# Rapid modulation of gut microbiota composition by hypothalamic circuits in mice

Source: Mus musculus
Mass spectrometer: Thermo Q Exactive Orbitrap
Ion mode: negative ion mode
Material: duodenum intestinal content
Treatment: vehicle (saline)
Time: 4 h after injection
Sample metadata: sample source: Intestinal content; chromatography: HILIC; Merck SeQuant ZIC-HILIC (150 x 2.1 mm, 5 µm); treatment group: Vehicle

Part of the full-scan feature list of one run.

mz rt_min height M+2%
349.1731 8.62 8.3e5 -
233.0967 8.62 5.5e5 -
152.9874 8.62 4.6e5 -
211.0288 8.62 4.2e5 -
132.9930 8.62 4.1e5 -
400.1645 8.62 3.7e5 -
502.2663 8.62 2.6e5 -
135.9721 8.62 2.0e5 -
190.9293 8.62 1.9e5 -
182.9829 8.62 1.8e5 -
103.0048 8.62 1.8e5 -
443.2510 8.62 1.8e5 -
82.9546 8.62 1.5e5 -
293.0486 8.62 1.5e5 -
130.9312 8.62 1.4e5 -
420.2100 8.62 1.3e5 -
232.9319 8.62 1.2e5 -
447.2263 8.62 1.2e5 -
482.2978 8.62 1.2e5 -
178.9781 8.62 1.1e5 -
187.9427 8.62 1.1e5 -
190.1093 8.62 1.1e5 -
287.6116 8.62 9.7e4 -
144.9930 8.62 9.4e4 -
182.0136 8.62 9.4e4 -
127.0162 8.62 7.9e4 -
82.9465 8.62 7.5e4 -
229.9375 8.62 7.3e4 -
72.9933 8.62 6.9e4 -
398.1524 8.62 6.6e4 -
137.0367 8.62 6.0e4 -
159.0674 8.62 5.6e4 -
139.0049 8.62 4.2e4 -
132.8690 8.68 5.3e5 -
68.9958 8.68 5.0e5 -
296.6170 8.68 4.1e5 -
90.9809 8.68 2.8e5 -
293.1504 8.68 2.7e5 -
391.1989 8.68 2.6e5 -
413.2406 8.68 1.7e5 -
182.9973 8.68 1.6e5 -
80.9655 8.68 1.5e5 -
229.0062 8.68 1.1e5 -
92.9755 8.68 1.1e5 -
513.3035 8.68 1.1e5 -
138.0208 8.68 8.8e4 -
530.3184 8.68 8.8e4 -
84.9912 8.68 6.3e4 -
114.0208 8.68 5.4e4 -
375.2753 8.68 5.2e4 -
182.9236 8.68 3.8e4 -
237.1014 8.73 7.8e5 -
437.2170 8.73 7.1e5 27
401.2406 8.73 5.5e5 -
387.2250 8.73 5.2e5 -
82.9723 8.73 5.0e5 -
368.1770 8.73 3.7e5 -
239.0984 8.73 2.6e5 -
88.0045 8.73 4.5e4 -
578.2463 8.79 3.9e5 -
91.0278 8.79 2.7e5 -
496.2731 8.79 2.6e5 -
124.0164 8.79 2.3e5 -
162.9835 8.79 5.5e4 -
192.0345 8.84 2.9e5 -
384.1366 8.84 2.5e5 -
348.1600 8.84 2.5e5 -
228.0107 8.84 1.4e5 -
472.2771 8.84 1.1e5 -
394.1754 8.84 1.1e5 -
508.2537 8.84 1.0e5 -
558.2943 8.84 9.1e4 -
91.0130 8.84 6.6e4 -
313.2384 8.84 5.1e4 -
272.1613 8.89 8.0e5 -
308.1382 8.89 7.3e5 -
344.1830 8.89 5.7e5 -
423.2012 8.89 5.6e5 -
211.0021 8.89 3.4e5 -
415.2197 8.89 3.2e5 -
431.2514 8.89 3.1e5 -
310.1353 8.89 2.6e5 -
450.2122 8.89 2.4e5 -
350.1725 8.89 2.3e5 -
429.2356 8.89 2.2e5 -
245.0070 8.89 2.1e5 -
389.1861 8.89 2.0e5 -
169.0516 8.89 2.0e5 -
425.1981 8.89 1.9e5 -
331.1258 8.89 1.8e5 -
66.0097 8.89 1.7e5 -
390.1702 8.89 1.7e5 -
174.0466 8.89 1.7e5 -
356.0673 8.89 1.2e5 -
212.9990 8.89 1.0e5 -
176.0437 8.89 1.0e5 -
340.1103 8.89 1.0e5 -
103.0410 8.89 9.1e4 -
126.0321 8.89 7.3e4 -
386.1330 8.89 7.2e4 -
226.0127 8.89 5.2e4 -
320.1384 8.89 4.8e4 -
267.1113 8.95 9.5e5 -
259.8159 8.95 4.0e5 -
266.0878 8.95 1.7e5 -
182.9979 8.95 1.4e5 -
273.0201 8.95 1.2e5 -
132.9555 8.95 1.0e5 -
161.0103 8.95 7.0e4 -
247.0041 8.95 6.2e4 -
94.0053 8.95 4.6e4 -
158.0469 8.95 3.8e4 -
72.9432 9.00 7.9e5 -
428.2516 9.00 7.6e5 -
464.2279 9.00 3.0e5 -
330.1675 9.00 2.6e5 -
291.0662 9.00 2.1e5 -
473.2612 9.00 1.7e5 -
160.0449 9.00 9.8e4 -
328.1880 9.00 8.3e4 -
227.0235 9.00 7.5e4 -
230.0073 9.00 4.8e4 -
302.1721 9.06 5.2e5 -
68.9957 9.06 4.6e5 -
352.1646 9.06 3.8e5 -
379.1753 9.06 2.2e5 -
217.1198 9.06 1.6e5 -
338.1489 9.11 5.3e5 -
386.6489 9.11 4.1e5 -
480.3055 9.11 3.0e5 -
552.2849 9.11 2.4e5 -
484.2770 9.11 1.5e5 -
225.0079 9.11 1.0e5 -
458.2621 9.11 8.5e4 -
193.0725 9.11 6.2e4 -
173.0828 9.11 3.8e4 -
89.9704 9.17 9.3e5 -
154.0588 9.17 5.3e5 -
247.0403 9.17 5.0e5 -
221.9033 9.17 3.1e5 -
82.9531 9.17 1.2e5 -
125.8741 9.17 6.2e4 -
200.8061 9.17 5.3e4 -
275.0535 9.22 2.3e5 -
288.9751 9.22 2.1e5 -
229.0486 9.22 1.5e5 -
259.1298 9.27 8.9e5 -
180.0555 9.27 5.0e5 -
134.8959 9.27 4.5e5 -
215.0136 9.27 2.1e5 -
314.1723 9.27 1.7e5 -
219.9688 9.27 1.4e5 -
136.8929 9.27 1.4e5 -
217.0194 9.32 8.7e5 -
217.0212 9.32 6.5e5 -
321.0390 9.32 3.2e5 -
323.0363 9.32 3.2e5 -
537.0454 9.32 2.9e5 -
376.0398 9.32 2.6e5 -
535.0478 9.32 2.4e5 -
207.8371 9.32 1.9e5 -
317.0645 9.32 1.7e5 -
350.1488 9.32 1.3e5 -
745.1726 9.32 1.2e5 -
295.1050 9.32 1.1e5 -
315.2094 9.32 1.1e5 -
542.4690 9.32 1.0e5 -
223.0861 9.38 4.2e5 -
513.9947 9.38 3.4e5 -
213.0176 9.38 2.9e5 -
80.9715 9.38 2.4e5 -
80.9947 9.38 1.9e5 -
253.8268 9.38 1.8e5 -
519.9858 9.38 1.7e5 -
82.9924 9.38 6.7e4 -
462.9892 9.43 8.4e5 -
303.9795 9.43 7.7e5 -
250.9762 9.43 7.4e5 -
106.9239 9.43 7.4e5 -
246.9824 9.43 7.2e5 -
108.9210 9.43 6.9e5 -
464.9864 9.43 6.3e5 -
460.9919 9.43 6.0e5 -
329.4828 9.43 5.5e5 -
328.4844 9.43 5.1e5 -
299.9851 9.43 4.1e5 -
356.9831 9.43 3.9e5 -
515.9924 9.43 3.6e5 -
517.9887 9.43 3.2e5 -
409.9858 9.43 3.1e5 -
305.9769 9.43 2.8e5 -
466.9832 9.43 2.7e5 -
219.8455 9.43 2.7e5 -
252.9737 9.43 2.5e5 -
256.8221 9.43 2.4e5 -
178.9506 9.43 2.4e5 -
205.8406 9.43 2.1e5 -
185.0230 9.43 2.0e5 -
327.4855 9.43 1.9e5 -
80.9808 9.43 1.1e5 -
